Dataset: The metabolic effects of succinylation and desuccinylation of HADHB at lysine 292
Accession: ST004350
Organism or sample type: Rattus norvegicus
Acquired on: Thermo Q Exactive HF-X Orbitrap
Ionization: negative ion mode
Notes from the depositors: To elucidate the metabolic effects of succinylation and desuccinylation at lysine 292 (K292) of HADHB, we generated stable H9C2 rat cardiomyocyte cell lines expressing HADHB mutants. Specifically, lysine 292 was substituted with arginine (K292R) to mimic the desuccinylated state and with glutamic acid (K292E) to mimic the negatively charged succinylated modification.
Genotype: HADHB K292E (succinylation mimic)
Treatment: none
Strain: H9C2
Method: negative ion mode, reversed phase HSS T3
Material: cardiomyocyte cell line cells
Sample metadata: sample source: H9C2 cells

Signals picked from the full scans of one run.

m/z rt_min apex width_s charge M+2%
834.526 6.37 1.2e6 23 - -
357.014 6.37 1.2e6 12 - -
223.016 6.37 1.0e6 9 - -
764.610 6.37 1.0e6 12 - -
832.601 6.37 9.1e5 16 - -
281.196 6.37 9.1e5 5 - -
883.531 6.37 6.4e5 11 - -
271.191 6.39 5.7e6 8 - -
220.163 6.39 4.3e6 5 - -
300.026 6.39 4.0e6 6 - -
217.143 6.39 3.8e6 5 - -
716.525 6.39 3.0e6 27 1 -
301.023 6.39 2.5e6 5 - -
227.201 6.39 2.4e6 7 - -
775.542 6.39 2.3e6 20 - -
337.165 6.39 2.1e6 4 - -
550.313 6.39 1.9e6 6 - -
205.123 6.39 1.4e6 9 - -
688.546 6.39 1.2e6 27 - -
841.584 6.39 1.0e6 15 - -
448.246 6.39 9.6e5 7 - -
337.238 6.39 8.8e5 7 - -
147.029 6.39 7.4e5 20 - -
84.620 6.39 7.3e5 28 - -
571.327 6.40 5.5e6 4 - -
723.515 6.40 5.0e6 26 - -
194.082 6.40 4.2e6 6 - -
764.538 6.40 3.5e6 24 1 -
742.540 6.40 3.3e6 28 - -
842.595 6.40 3.2e6 28 - -
868.611 6.40 2.8e6 27 - -
804.570 6.40 2.8e6 28 1 -
193.159 6.40 2.7e6 7 - -
159.135 6.40 2.2e6 5 - -
179.107 6.40 2.1e6 5 - -
775.553 6.40 1.8e6 4 - -
736.526 6.40 1.6e6 22 - -
740.523 6.40 1.4e6 20 - -
241.216 6.40 1.4e6 26 - -
171.066 6.40 1.1e6 28 - -
467.333 6.40 1.0e6 22 - -
133.013 6.40 9.6e5 22 - -
294.198 6.40 8.8e5 6 - -
604.309 6.40 7.0e5 7 - -
85.003 6.40 5.6e5 9 - -
265.144 6.41 6.6e6 7 1 -
574.349 6.41 6.0e6 4 1 -
764.526 6.41 3.6e6 11 - -
773.528 6.41 1.6e6 25 - -
329.153 6.41 1.3e6 4 - -
235.097 6.41 1.1e6 4 - -
714.512 6.41 1.1e6 21 - -
161.136 6.41 1.1e6 4 - -
672.500 6.41 9.7e5 20 - -
857.519 6.41 9.1e5 5 - -
689.555 6.41 8.4e5 22 - -
792.572 6.42 6.2e6 29 1 -
233.153 6.42 3.6e6 9 - -
159.128 6.42 2.6e6 5 - -
778.562 6.42 2.6e6 28 - -
687.546 6.42 2.3e6 31 - -
115.003 6.42 1.0e6 11 - -
225.007 6.42 9.4e5 14 - -
789.535 6.42 8.9e5 9 - -
379.317 6.42 8.8e5 12 - -
600.326 6.44 6.5e6 7 1 -
178.123 6.44 5.2e6 5 - -
747.512 6.44 3.5e6 26 - -
215.164 6.44 2.9e6 10 - -
720.494 6.44 2.6e6 34 1 -
737.537 6.44 2.6e6 32 - -
700.532 6.44 2.1e6 25 - -
726.543 6.44 1.5e6 21 - -
447.064 6.44 1.2e6 13 - -
725.535 6.44 1.2e6 6 - -
265.180 6.44 1.1e6 16 - -
283.155 6.44 8.8e5 10 - -
85.028 6.44 8.4e5 10 - -
130.050 6.44 8.0e5 8 - -
464.313 6.45 6.7e6 31 1 -
766.534 6.45 4.1e6 31 1 -
474.260 6.45 1.6e6 9 - -
866.594 6.45 1.5e6 21 - -
869.614 6.45 1.5e6 24 1 -
743.539 6.45 1.3e6 28 - -
583.379 6.45 1.2e6 31 - -
349.216 6.45 1.1e6 6 - -
353.233 6.45 1.1e6 10 - -
261.112 6.45 8.8e5 7 - -
227.129 6.45 8.4e5 11 - -
483.274 6.45 6.3e5 10 - -
161.059 6.46 3.9e6 5 - -
293.197 6.46 3.0e6 7 - -
146.036 6.46 3.0e6 5 - -
87.041 6.46 1.2e6 5 - -
886.555 6.46 9.8e5 12 - -
253.124 6.46 8.9e5 4 - -
90.955 6.46 6.7e5 8 - -
112.998 6.46 6.6e5 10 - -
237.091 6.46 5.6e5 5 - -
389.075 6.47 2.2e6 8 - -
327.217 6.47 1.8e6 16 - -
841.584 6.47 1.0e6 7 - -
762.515 6.47 1.0e6 4 - -
701.538 6.47 9.1e5 5 - -
157.050 6.47 8.2e5 10 - -
273.207 6.47 6.5e5 7 - -
255.197 6.48 5.7e6 7 1 -
466.329 6.48 3.4e6 21 - -
353.180 6.48 2.5e6 6 - -
247.218 6.48 1.7e6 7 - -
197.097 6.48 1.4e6 4 - -
251.113 6.48 1.1e6 4 - -
380.280 6.48 1.1e6 6 - -
265.091 6.48 1.1e6 5 - -
425.052 6.48 1.1e6 8 - -
327.099 6.48 8.4e5 6 - -
185.081 6.48 5.8e5 4 - -
278.188 6.50 3.9e6 5 - -
233.117 6.50 2.9e6 6 - -
408.252 6.50 2.0e6 5 - -
167.020 6.50 1.7e6 9 - -
280.186 6.50 1.4e6 4 - -
253.181 6.50 1.3e6 20 - -
243.010 6.50 1.0e6 12 - -
141.009 6.50 7.8e5 10 - -
417.322 6.50 7.5e5 7 - -
237.149 6.50 6.0e5 9 - -
267.160 6.51 1.5e6 14 - -
777.562 6.51 1.3e6 7 - -
802.591 6.51 8.2e5 7 - -
253.144 6.52 3.9e6 7 - -
767.538 6.52 2.1e6 8 1 -
373.065 6.52 2.0e6 7 - -
885.550 6.52 1.6e6 39 - -
181.159 6.52 1.4e6 7 - -
253.217 6.52 1.3e6 12 - -
197.154 6.52 1.2e6 4 - -
149.009 6.52 9.8e5 13 - -
233.104 6.52 9.0e5 7 - -
390.076 6.52 8.3e5 6 - -
610.245 6.52 7.0e5 4 - -
266.148 6.52 6.5e5 7 - -
118.968 6.52 5.0e5 8 - -
225.149 6.53 4.4e6 7 1 -
528.284 6.53 3.0e6 6 1 51
413.197 6.53 2.7e6 5 - -
208.098 6.53 2.4e6 5 - -
235.169 6.53 1.9e6 5 - -
315.174 6.53 1.9e6 7 - -
435.250 6.53 1.1e6 30 - -
279.193 6.53 1.0e6 4 - -
832.601 6.53 9.1e5 4 - -
243.062 6.53 8.7e5 12 - -
326.109 6.53 8.2e5 7 - -
263.165 6.55 4.3e6 5 - -
129.037 6.55 6.0e5 6 - -
173.144 6.55 5.7e5 4 - -
207.139 6.56 2.3e6 5 - -
325.201 6.56 2.1e6 5 - -
257.211 6.56 2.0e6 9 - -
225.051 6.56 1.2e6 4 - -
256.191 6.56 9.6e5 3 - -
159.102 6.56 8.3e5 4 - -
111.008 6.56 7.7e5 31 - -
325.237 6.56 7.5e5 3 - -
888.629 6.57 3.2e6 3 - -
219.139 6.57 1.1e6 5 - -
510.285 6.57 9.2e5 11 - -
249.185 6.57 8.9e5 5 - -
343.285 6.57 6.5e5 6 - -
774.544 6.58 4.2e6 28 - -
311.223 6.58 4.0e6 31 - -
540.329 6.58 3.7e6 9 1 -
432.292 6.58 3.4e6 3 - -
454.323 6.58 3.0e6 4 - -
764.529 6.58 2.3e6 22 - -
438.262 6.58 2.3e6 4 - -
433.285 6.58 1.7e6 3 - -
98.826 6.58 1.1e6 3 - -
309.207 6.58 8.2e5 9 - -
413.319 6.58 7.9e5 3 - -
144.991 6.58 7.6e5 9 - -
404.150 6.58 6.5e5 6 - -
746.508 6.60 6.3e6 55 - -
241.180 6.60 5.6e6 17 - -
570.322 6.60 3.8e6 6 - -
791.551 6.60 2.2e6 4 - -
346.227 6.60 2.0e6 4 - -
229.144 6.60 9.2e5 4 - -
179.034 6.60 9.1e5 13 - -
279.233 6.60 8.1e5 7 - -
585.305 6.60 8.0e5 5 - -
89.027 6.60 6.7e5 3 - -
223.133 6.61 2.1e6 8 - -
211.080 6.61 1.0e6 4 - -
125.068 6.61 8.4e5 9 - -
183.138 6.62 5.0e6 13 - -
91.019 6.62 2.2e6 7 - -
961.612 6.62 2.0e6 4 - -
160.133 6.62 1.1e6 7 - -
771.511 6.62 1.1e6 4 - -
125.073 6.62 8.7e5 5 - -
93.000 6.63 5.0e6 4 - -
475.314 6.63 4.1e6 6 - -
937.614 6.63 4.0e6 6 - -
766.543 6.63 2.5e6 6 - -
132.899 6.63 1.9e6 12 - -
626.344 6.63 1.8e6 7 - -
97.187 6.63 1.6e6 5 - -
174.015 6.63 1.5e6 13 - -
955.670 6.63 1.4e6 4 - -
109.210 6.63 1.2e6 4 - -
518.342 6.63 1.2e6 6 - -
160.148 6.63 9.8e5 5 - -
432.312 6.65 5.6e6 5 - -
109.087 6.65 4.5e6 6 - -
437.269 6.65 4.4e6 7 - -
433.316 6.65 4.1e6 5 1 -
938.631 6.65 3.4e6 4 1 -
109.334 6.65 3.3e6 6 - -
109.338 6.65 2.4e6 5 - -
136.862 6.65 8.8e5 36 - -
602.344 6.66 4.7e6 6 - -
349.055 6.66 4.6e6 4 1 40
872.678 6.66 4.0e6 2 - -
617.272 6.66 2.5e6 18 - -
434.266 6.66 2.4e6 9 - -
285.116 6.66 2.4e6 6 - -
97.076 6.66 1.7e6 4 - -
92.021 6.66 1.7e6 4 - -
789.618 6.66 1.3e6 7 - -
94.979 6.67 3.7e6 7 - -
222.076 6.67 3.2e6 4 - -
132.867 6.67 2.4e6 25 - -
509.352 6.67 2.2e6 7 - -
392.348 6.67 1.7e6 4 - -
438.735 6.67 1.6e6 4 - -
255.105 6.67 1.6e6 5 - -
137.891 6.67 1.3e6 12 - -
476.314 6.67 1.2e6 5 - -
78.269 6.67 9.9e5 4 - -
294.179 6.68 2.8e6 9 - -
469.294 6.68 2.3e6 13 - -
377.200 6.68 1.2e6 13 - -
257.176 6.70 3.6e6 6 - -
819.601 6.70 3.4e6 6 - -
762.589 6.70 3.0e6 10 - -
229.181 6.70 1.9e6 22 - -
804.572 6.70 1.6e6 10 - -
721.503 6.70 1.1e6 16 - -
422.266 6.71 4.1e6 4 1 -
464.276 6.71 3.0e6 7 - -
842.593 6.71 1.2e6 15 - -
116.971 6.71 1.0e6 13 - -
243.010 6.71 9.9e5 28 - -
582.374 6.71 9.7e5 11 - -
267.159 6.71 9.6e5 8 - -
173.081 6.71 6.3e5 7 - -
277.145 6.72 6.3e6 6 - -
566.342 6.72 2.8e6 4 - -
209.154 6.72 1.6e6 12 - -
628.359 6.72 1.2e6 4 - -
789.606 6.72 1.2e6 9 - -
793.575 6.72 1.1e6 16 - -
151.025 6.72 8.9e5 2 - -
101.060 6.72 8.0e5 7 - -
293.159 6.72 7.3e5 7 - -
317.212 6.72 7.0e5 6 - -
142.019 6.72 6.7e5 12 - -
112.998 6.72 6.2e5 7 - -
131.572 6.72 5.1e5 3 - -
125.023 6.72 4.9e5 3 - -
461.368 6.73 6.0e6 5 1 -
257.153 6.73 5.2e6 4 - -
223.097 6.73 4.3e6 5 - -
819.589 6.73 2.8e6 16 - -
791.563 6.73 2.3e6 14 - -
139.075 6.73 9.2e5 4 - -
325.132 6.73 8.9e5 4 - -
762.515 6.73 8.6e5 7 - -
504.306 6.73 8.4e5 4 - -
92.024 6.73 8.3e5 6 - -
247.218 6.73 7.9e5 3 - -
297.207 6.73 7.7e5 10 - -
717.525 6.73 7.2e5 7 - -
281.106 6.73 6.1e5 4 - -
159.065 6.73 5.5e5 7 - -
299.222 6.75 5.6e6 5 1 -
267.195 6.75 2.6e6 15 1 -
776.561 6.75 2.1e6 22 - -
460.283 6.75 2.0e6 7 1 -
700.531 6.75 1.7e6 16 - -
465.318 6.75 9.2e5 7 - -
788.536 6.75 8.4e5 12 - -
156.990 6.75 6.6e5 13 - -
329.269 6.75 6.4e5 4 - -
329.191 6.75 5.9e5 4 - -
830.593 6.75 5.6e5 4 - -
130.050 6.75 5.0e5 7 - -
343.168 6.76 4.6e6 4 1 38
510.495 6.76 2.3e6 5 - -
509.489 6.76 2.0e6 4 - -
511.501 6.76 1.5e6 5 - -
591.463 6.76 1.3e6 4 - -
249.149 6.76 1.2e6 6 - -
421.368 6.76 1.2e6 19 - -
150.001 6.76 1.0e6 16 - -
740.523 6.76 9.9e5 17 - -
479.337 6.76 8.4e5 3 - -
225.149 6.76 7.2e5 6 - -
307.207 6.76 6.6e5 7 - -
494.252 6.77 3.8e6 16 1 -
582.518 6.77 2.5e6 6 - -
353.109 6.77 1.9e6 5 1 -
560.486 6.77 1.2e6 7 - -
220.147 6.77 8.5e5 3 - -
561.491 6.77 8.4e5 4 - -
449.136 6.77 6.4e5 7 - -
227.201 6.77 6.3e5 7 - -
353.231 6.77 6.2e5 7 - -
585.305 6.77 5.2e5 5 - -
85.003 6.77 5.2e5 10 - -
309.153 6.78 6.2e6 4 1 -
239.068 6.78 3.0e6 3 - -
383.206 6.78 2.6e6 4 - -
700.523 6.78 1.3e6 10 - -
279.090 6.78 1.2e6 5 - -
323.186 6.78 9.0e5 4 - -
188.951 6.78 8.8e5 14 - -
604.365 6.78 8.0e5 7 - -
253.092 6.78 7.3e5 5 - -
245.175 6.78 6.4e5 5 - -
229.214 6.78 6.1e5 12 - -
103.039 6.78 5.4e5 6 - -
273.135 6.80 1.2e6 5 - -
263.165 6.80 1.2e6 8 - -
257.211 6.80 9.8e5 8 - -
743.539 6.80 9.6e5 13 - -
391.065 6.80 7.9e5 10 - -
527.033 6.80 7.3e5 6 - -
241.216 6.80 7.0e5 7 - -
185.118 6.80 6.5e5 6 - -
371.120 6.80 6.4e5 3 - -
768.540 6.80 6.2e5 7 - -
287.223 6.80 6.2e5 9 - -
115.075 6.80 5.8e5 13 - -
256.200 6.80 5.1e5 6 - -
530.301 6.81 3.6e6 5 - -
532.301 6.81 1.3e6 4 - -
725.525 6.81 9.3e5 16 - -
698.516 6.81 8.6e5 10 - -
337.132 6.81 7.8e5 4 - -
435.250 6.81 7.7e5 7 - -
450.044 6.81 5.7e5 6 - -
314.253 6.81 5.5e5 7 - -
448.281 6.82 2.7e6 5 - -
766.544 6.82 2.6e6 4 - -
775.541 6.82 1.4e6 17 - -
389.207 6.82 1.3e6 3 - -
736.526 6.82 1.0e6 18 - -
453.031 6.82 9.6e5 7 - -
367.359 6.82 7.4e5 7 - -
300.026 6.82 6.8e5 19 - -
113.035 6.82 6.2e5 11 - -
333.154 6.82 4.9e5 4 - -
197.154 6.83 5.6e6 10 1 -
215.164 6.83 2.2e6 6 - -
233.190 6.83 1.8e6 4 - -
220.170 6.83 1.5e6 3 - -
765.541 6.83 1.1e6 13 - -
102.019 6.83 9.7e5 23 - -
269.247 6.83 8.0e5 20 - -
760.518 6.83 6.5e5 7 - -
301.016 6.85 3.4e6 10 1 -
319.227 6.85 3.3e6 6 1 -
431.030 6.85 2.8e6 10 1 -
541.083 6.85 2.3e6 10 1 -
257.131 6.85 2.1e6 4 - -
449.046 6.85 1.3e6 8 - -
404.150 6.85 8.8e5 6 - -
246.149 6.85 8.5e5 3 - -
778.564 6.85 7.5e5 9 - -
789.618 6.85 7.2e5 5 - -
701.528 6.85 6.6e5 18 - -
451.032 6.86 5.3e6 10 1 -
247.188 6.86 3.0e6 4 - -
98.024 6.86 1.9e6 27 - -
241.038 6.86 1.7e6 5 - -
771.523 6.86 1.4e6 13 - -
499.070 6.86 1.1e6 8 - -
305.189 6.86 1.0e6 4 - -
572.337 6.86 8.7e5 4 - -
100.003 6.86 6.9e5 28 - -
89.027 6.86 6.7e5 21 - -
794.560 6.86 6.4e5 4 - -
106.980 6.87 5.9e6 27 - -
528.309 6.87 5.8e6 8 1 -
344.978 6.87 2.8e6 61 - -
327.254 6.87 1.4e6 7 - -
